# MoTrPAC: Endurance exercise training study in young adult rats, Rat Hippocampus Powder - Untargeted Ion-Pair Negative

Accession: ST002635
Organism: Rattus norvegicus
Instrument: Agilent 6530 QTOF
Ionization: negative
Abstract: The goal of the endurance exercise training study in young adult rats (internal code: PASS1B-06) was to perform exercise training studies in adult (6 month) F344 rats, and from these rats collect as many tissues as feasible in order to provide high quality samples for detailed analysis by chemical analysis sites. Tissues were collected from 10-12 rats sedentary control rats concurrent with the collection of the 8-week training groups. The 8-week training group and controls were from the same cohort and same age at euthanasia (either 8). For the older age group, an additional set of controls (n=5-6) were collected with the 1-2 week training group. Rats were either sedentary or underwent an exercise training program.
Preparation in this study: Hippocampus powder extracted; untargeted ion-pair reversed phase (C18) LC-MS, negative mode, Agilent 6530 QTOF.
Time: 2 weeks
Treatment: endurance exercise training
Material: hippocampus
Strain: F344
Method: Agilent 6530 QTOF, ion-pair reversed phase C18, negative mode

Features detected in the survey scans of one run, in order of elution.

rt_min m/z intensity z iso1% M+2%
6.83 921.097 2.2e3 - - -
6.83 1035.090 1.9e3 - - -
6.83 588.089 1.7e3 - - -
6.83 1032.078 1.2e3 - - -
6.83 1041.038 1.2e3 - - -
6.83 490.092 1.1e3 - - -
6.84 1152.191 5.2e3 - - -
6.84 995.135 5.1e3 1 43 28
6.84 927.114 4.7e3 1 41 -
6.84 1158.202 4.7e3 1 44 -
6.84 905.132 4.4e3 1 34 -
6.84 986.188 3.9e3 1 36 28
6.84 841.094 3.3e3 - - -
6.84 1130.205 3.2e3 1 47 -
6.84 1170.160 3.2e3 1 52 61
6.84 1189.759 2.4e3 2 74 -
6.84 895.172 1.9e3 1 54 -
6.84 580.123 1.9e3 - - -
6.84 534.010 1.8e3 - - -
6.84 949.098 1.7e3 - - -
6.84 1084.168 1.7e3 - - -
6.84 448.072 1.5e3 - - -
6.84 1096.123 1.4e3 - - -
6.84 863.075 1.3e3 - - -
6.84 1168.158 1.3e3 - - -
6.84 679.105 1.2e3 - - -
6.84 324.087 1.0e3 - - -
6.86 406.003 4.8e3 1 32 -
6.86 1170.784 3.3e3 2 109 -
6.86 999.144 2.1e3 - - -
6.86 1092.255 2.1e3 1 77 -
6.86 1181.775 2.1e3 2 92 -
6.86 1152.743 1.8e3 - - -
6.86 254.080 1.8e3 - - -
6.86 843.088 1.7e3 - - -
6.86 739.041 1.7e3 1 65 -
6.86 388.000 1.3e3 - - -
6.86 1194.141 1.3e3 - - -
6.86 1067.223 1.3e3 - - -
6.86 1148.181 1.2e3 - - -
6.88 1159.793 4.6e3 2 91 -
6.88 1114.239 3.8e3 1 75 -
6.88 749.089 3.6e3 - - -
6.88 1040.203 3.1e3 1 40 -
6.88 128.036 1.9e3 - - -
6.88 1103.747 1.7e3 2 116 -
6.88 1178.767 1.5e3 1 68 -
6.88 405.053 1.5e3 - - -
6.88 520.092 1.4e3 - - -
6.88 738.042 1.3e3 - - -
6.88 785.173 1.1e3 - - -
6.89 1073.785 4.1e3 2 93 -
6.89 1000.143 3.4e3 - - -
6.89 129.020 3.1e3 - - -
6.89 1084.776 3.1e3 2 66 -
6.89 1037.200 2.9e3 - - -
6.89 612.064 2.4e3 - - -
6.89 1122.773 2.4e3 1 93 -
6.89 920.244 2.2e3 1 51 -
6.89 666.075 2.1e3 1 55 -
6.89 691.062 1.6e3 - - -
6.91 998.146 5.1e3 - - -
6.91 653.117 2.7e3 - - -
6.91 1133.764 2.5e3 2 108 -
6.91 143.046 2.1e3 - - -
6.91 1140.775 1.7e3 2 104 -
6.91 741.041 1.7e3 - - -
6.91 1129.782 1.4e3 2 124 -
6.91 767.062 1.3e3 - - -
6.91 1084.231 1.2e3 - - -
6.91 805.139 1.2e3 - - -
6.91 508.102 1.1e3 - - -
6.91 1122.219 1.1e3 - - -
6.91 1020.126 1.0e3 - - -
6.93 747.135 5.3e3 1 34 -
6.93 476.075 4.7e3 1 27 -
6.93 1078.192 2.8e3 - - -
6.93 1054.221 2.1e3 1 75 -
6.93 288.067 2.0e3 - - -
6.93 361.996 1.9e3 - - -
6.93 1059.178 1.7e3 - - -
6.93 634.046 1.7e3 - - -
6.93 1056.170 1.3e3 - - -
6.93 1151.760 1.3e3 2 145 -
6.93 1175.188 1.3e3 - - -
6.93 338.066 1.2e3 - - -
6.93 628.031 1.1e3 - - -
6.93 869.086 1.0e3 - - -
6.94 166.019 5.2e3 - - -
6.94 867.092 4.4e3 - - -
6.94 1092.166 3.8e3 1 43 33
6.94 1031.989 3.5e3 - - -
6.94 941.130 3.1e3 1 39 25
6.94 1188.194 2.0e3 - - -
6.94 957.098 1.6e3 - - -
6.94 979.087 1.5e3 - - -
6.94 473.989 1.5e3 - - -
6.94 621.147 1.4e3 - - -
6.94 1038.199 1.4e3 - - -
6.94 1075.117 1.3e3 - - -
6.94 750.092 1.2e3 - - -
6.94 1110.140 1.1e3 - - -
6.94 695.089 1.1e3 - - -
6.94 935.109 1.1e3 - - -
6.96 1098.179 3.9e3 1 49 -
6.96 785.083 3.4e3 - - -
6.96 730.113 2.7e3 1 30 -
6.96 1070.182 2.6e3 1 44 27
6.96 629.115 2.1e3 - - -
6.96 1196.156 1.8e3 - - -
6.96 611.143 1.8e3 - - -
6.96 861.076 1.6e3 - - -
6.96 1132.120 1.5e3 - - -
6.96 667.132 1.3e3 - - -
6.96 915.047 1.2e3 - - -
6.96 665.985 1.1e3 - - -
6.96 607.965 1.1e3 - - -
6.98 552.043 4.6e3 1 20 -
6.98 897.075 4.2e3 - - -
6.98 755.101 3.4e3 1 37 -
6.98 753.181 2.6e3 - - -
6.98 448.112 2.6e3 - - -
6.98 538.025 2.5e3 - - -
6.98 1001.068 2.2e3 - - -
6.98 936.198 2.2e3 1 37 -
6.98 875.090 1.9e3 - - -
6.98 1143.041 1.9e3 - - -
6.98 1114.147 1.7e3 - - -
6.98 807.061 1.6e3 - - -
6.98 447.100 1.5e3 - - -
6.98 484.912 1.4e3 - - -
6.98 1009.064 1.4e3 - - -
6.98 1190.146 1.2e3 - - -
6.98 719.955 1.1e3 - - -
6.98 1193.145 1.1e3 - - -
6.99 462.033 5.3e3 - - -
6.99 426.035 4.4e3 1 29 -
6.99 903.092 3.9e3 1 43 -
6.99 686.019 3.8e3 1 27 -
6.99 568.010 3.8e3 - - -
6.99 1015.086 3.6e3 - - -
6.99 456.019 3.6e3 - - -
6.99 558.077 3.4e3 1 19 -
6.99 589.993 2.9e3 - - -
6.99 270.931 2.2e3 - - -
6.99 701.985 2.1e3 - - -
6.99 680.003 2.1e3 - - -
6.99 596.009 2.0e3 - - -
6.99 244.960 2.0e3 - - -
6.99 813.975 2.0e3 - - -
6.99 1031.049 1.9e3 - - -
6.99 919.058 1.9e3 - - -
6.99 803.054 1.8e3 - - -
6.99 791.101 1.7e3 - - -
6.99 865.159 1.7e3 - - -
6.99 937.031 1.5e3 1 66 -
6.99 995.052 1.5e3 - - -
6.99 963.110 1.4e3 - - -
6.99 947.948 1.4e3 - - -
6.99 1113.057 1.4e3 - - -
6.99 889.075 1.4e3 - - -
6.99 1037.073 1.3e3 - - -
6.99 752.093 1.3e3 - - -
6.99 486.047 1.2e3 - - -
6.99 498.057 1.2e3 - - -
6.99 723.967 1.0e3 - - -
7.01 672.002 2.5e3 - - -
7.01 819.995 2.1e3 - - -
7.01 708.002 2.0e3 - - -
7.01 746.039 2.0e3 - - -
7.01 805.976 1.9e3 - - -
7.01 618.885 1.6e3 - - -
7.01 841.978 1.5e3 - - -
7.01 799.959 1.4e3 - - -
7.01 868.096 1.4e3 - - -
7.01 887.145 1.4e3 - - -
7.01 1165.021 1.2e3 - - -
7.01 596.903 1.1e3 - - -
7.01 304.980 1.1e3 - - -
7.03 229.012 4.4e3 - - -
7.03 446.098 3.4e3 - - -
7.03 210.911 3.2e3 - - -
7.03 490.930 1.9e3 - - -
7.03 96.970 1.9e3 - - -
7.03 222.978 1.7e3 - - -
7.03 560.008 1.7e3 - - -
7.03 372.918 1.6e3 - - -
7.03 692.053 1.4e3 - - -
7.04 110.986 2.7e3 - - -
7.04 378.936 1.9e3 - - -
7.04 178.885 1.8e3 - - -
7.04 362.988 1.5e3 - - -
7.04 341.005 1.4e3 - - -
7.04 953.980 1.2e3 - - -
7.04 624.909 1.2e3 - - -
7.04 835.957 1.2e3 - - -
7.04 646.886 1.2e3 - - -
7.06 512.911 1.6e3 - - -
7.06 496.962 1.5e3 - - -
7.06 610.885 1.1e3 - - -
7.06 956.973 1.1e3 - - -
7.08 474.977 1.1e3 - - -
7.09 550.111 1.5e3 - - -
7.09 243.028 1.4e3 - - -
7.09 459.036 1.2e3 - - -
7.11 672.260 2.1e3 - - -
7.11 1052.948 1.1e3 - - -
7.13 347.103 2.4e3 - - -
7.13 59.015 2.1e3 - - -
7.13 369.085 1.4e3 - - -
7.13 1037.934 1.3e3 1 56 -
7.13 99.927 1.1e3 - - -
7.14 914.102 2.3e3 - - -
7.14 991.169 2.1e3 - - -
7.14 930.059 1.6e3 - - -
7.14 812.044 1.6e3 - - -
7.14 1086.138 1.3e3 - - -
7.14 916.034 1.1e3 - - -
7.16 906.136 3.4e3 1 55 -
7.16 1010.213 2.8e3 1 51 -
7.16 818.059 2.1e3 - - -
7.16 856.099 1.9e3 - - -
7.16 908.070 1.4e3 - - -
7.16 832.102 1.4e3 - - -
7.16 976.050 1.1e3 - - -
7.18 963.157 4.2e3 1 33 -
7.18 638.024 4.0e3 - - -
7.18 1012.632 2.8e3 2 121 -
7.18 578.026 2.6e3 - - -
7.18 982.152 2.6e3 1 50 -
7.18 820.090 2.3e3 - - -
7.18 328.937 2.0e3 - - -
7.18 699.082 2.0e3 - - -
7.18 563.039 1.6e3 - - -
7.18 652.046 1.5e3 - - -
7.18 809.154 1.2e3 - - -
7.19 720.055 5.0e3 1 36 -
7.19 468.130 3.4e3 - - -
7.19 842.073 1.4e3 - - -
7.19 612.572 1.3e3 - - -
7.19 831.132 1.1e3 - - -
7.21 1015.638 2.9e3 2 100 -
7.21 601.078 2.6e3 2 47 -
7.21 700.075 2.4e3 - - -
7.21 655.996 1.3e3 - - -
7.21 408.012 1.1e3 - - -
7.23 698.078 5.1e3 - - -
7.23 576.031 4.4e3 1 23 -
7.23 1064.627 2.2e3 2 106 -
7.23 902.090 1.2e3 - - -
7.24 612.070 2.4e3 - - -
7.24 954.616 2.3e3 2 71 -
7.24 722.058 2.0e3 1 40 -
7.24 766.087 1.6e3 - - -
7.24 1023.620 1.1e3 - - -
7.26 782.060 5.0e3 1 36 14
7.26 952.140 2.1e3 1 45 -
7.26 726.042 2.1e3 - - -
7.26 802.037 1.5e3 - - -
7.26 798.034 1.3e3 - - -
7.26 962.596 1.3e3 - - -
7.26 730.091 1.1e3 - - -
7.28 804.044 1.9e3 - - -
7.28 508.109 1.7e3 - - -
7.28 1177.156 1.5e3 - - -
7.28 826.105 1.5e3 - - -
7.29 1023.103 2.0e3 1 68 -
7.29 603.049 1.7e3 - - -
7.29 1064.076 1.1e3 - - -
7.31 322.045 5.3e3 1 14 -
7.31 1029.116 2.3e3 1 37 -
7.31 1127.093 2.1e3 1 37 -
7.31 966.096 2.0e3 - - -
7.31 1105.109 2.0e3 1 46 -
7.31 358.947 1.6e3 - - -
7.31 790.086 1.6e3 - - -
7.31 960.079 1.3e3 - - -
7.31 629.126 1.2e3 - - -
7.31 119.948 1.2e3 - - -
7.31 407.022 1.0e3 - - -
7.33 259.023 3.8e3 - - -
7.33 1015.162 2.4e3 - - -
7.33 566.106 1.9e3 - - -
7.33 714.094 1.8e3 - - -
7.33 1062.018 1.4e3 - - -
7.33 1041.057 1.1e3 - - -
7.34 519.052 2.9e3 - - -
7.34 667.078 1.8e3 - - -
7.34 426.029 1.6e3 - - -
7.34 502.015 1.4e3 - - -
7.34 1037.148 1.3e3 - - -
7.36 604.056 3.0e3 1 24 -
7.36 99.926 1.1e3 - - -
7.36 344.025 1.0e3 - - -
7.36 626.030 1.0e3 - - -
7.36 398.981 1.0e3 - - -
7.38 404.048 1.9e3 - - -
7.38 173.010 1.7e3 - - -
7.38 508.033 1.4e3 - - -
7.38 420.017 1.2e3 - - -
7.38 119.036 1.2e3 - - -
7.38 200.955 1.2e3 - - -
7.39 1040.038 3.5e3 - - -
7.39 982.020 2.2e3 - - -
7.41 505.001 2.2e3 - - -
7.41 498.983 1.4e3 - - -
7.41 966.003 1.2e3 - - -
7.41 282.960 1.1e3 - - -
7.41 143.991 1.1e3 - - -
7.44 940.001 1.3e3 - - -
7.46 59.015 3.1e3 - - -
7.46 552.063 1.2e3 - - -
7.49 1033.988 2.7e3 - - -
7.49 601.105 1.5e3 - - -
7.49 733.007 1.1e3 - - -
7.51 103.004 4.7e3 - - -
7.51 458.073 4.7e3 - - -
7.51 1024.006 3.8e3 1 27 -
7.51 355.005 1.7e3 - - -
7.51 600.971 1.6e3 - - -
7.51 437.002 1.1e3 - - -
7.53 481.003 3.5e3 - - -
7.53 606.998 2.2e3 - - -
7.53 459.030 1.7e3 - - -
7.53 78.960 1.5e3 - - -
7.53 688.092 1.4e3 - - -
7.53 474.967 1.4e3 - - -
7.53 580.126 1.4e3 - - -
7.53 476.104 1.2e3 - - -
7.53 460.071 1.2e3 - - -
7.53 578.985 1.2e3 - - -
7.53 424.999 1.1e3 - - -
7.53 530.947 1.0e3 - - -
7.54 602.107 1.5e3 - - -
7.54 281.081 1.4e3 - - -
7.56 350.110 1.8e3 - - -
7.56 489.042 1.6e3 - - -
7.56 459.074 1.2e3 - - -
7.56 134.895 1.1e3 - - -
7.58 350.108 3.1e3 - - -
7.59 187.981 2.3e3 - - -
7.59 511.022 2.0e3 - - -
7.59 599.022 1.7e3 - - -
7.59 956.973 1.2e3 - - -
7.61 116.929 3.9e3 - - -
7.61 229.011 3.8e3 - - -
7.61 473.031 3.3e3 - - -
7.61 503.041 2.4e3 - - -
7.61 243.012 1.8e3 - - -
7.61 451.049 1.5e3 - - -
7.61 385.033 1.2e3 - - -
7.63 465.049 5.4e3 1 23 -
7.63 117.019 2.2e3 - - -
7.63 717.049 1.4e3 - - -
7.63 532.986 1.2e3 - - -
7.63 578.997 1.1e3 - - -
7.64 374.992 2.6e3 - - -
7.64 456.995 2.1e3 - - -
7.64 292.989 1.6e3 - - -
7.64 550.025 1.3e3 - - -
7.64 372.170 1.2e3 - - -
7.64 189.005 1.1e3 - - -
7.64 320.957 1.1e3 - - -
7.66 130.944 4.6e3 - - -
7.66 463.012 2.4e3 - - -
7.66 1051.947 2.3e3 - - -
7.66 381.010 1.9e3 - - -
7.66 217.003 1.9e3 - - -
7.66 565.005 1.4e3 - - -
7.66 387.026 1.2e3 - - -
7.66 450.977 1.2e3 - - -
7.66 306.047 1.1e3 - - -
7.66 574.972 1.1e3 - - -
7.66 580.992 1.0e3 - - -
7.68 622.116 2.4e3 - - -
7.68 569.034 1.6e3 - - -
7.68 622.986 1.4e3 - - -
7.68 141.017 1.4e3 - - -
7.68 132.924 1.3e3 - - -
7.68 522.966 1.3e3 - - -
7.68 577.014 1.0e3 - - -
7.69 540.052 3.0e3 - - -
7.69 422.997 2.3e3 - - -
7.69 651.037 1.9e3 - - -
7.69 303.031 1.8e3 - - -
7.69 480.988 1.5e3 - - -
7.69 511.226 1.4e3 - - -
7.69 483.004 1.3e3 - - -
7.69 580.982 1.2e3 - - -
7.69 608.115 1.1e3 - - -
7.69 604.969 1.1e3 - - -
7.69 673.012 1.1e3 - - -
7.69 143.991 1.1e3 - - -
7.69 669.004 1.0e3 - - -
7.69 662.988 1.0e3 - - -
7.71 505.000 2.8e3 - - -
7.71 704.119 2.6e3 1 34 -
7.71 482.082 2.3e3 - - -
7.71 119.947 1.8e3 - - -
7.71 407.018 1.3e3 - - -
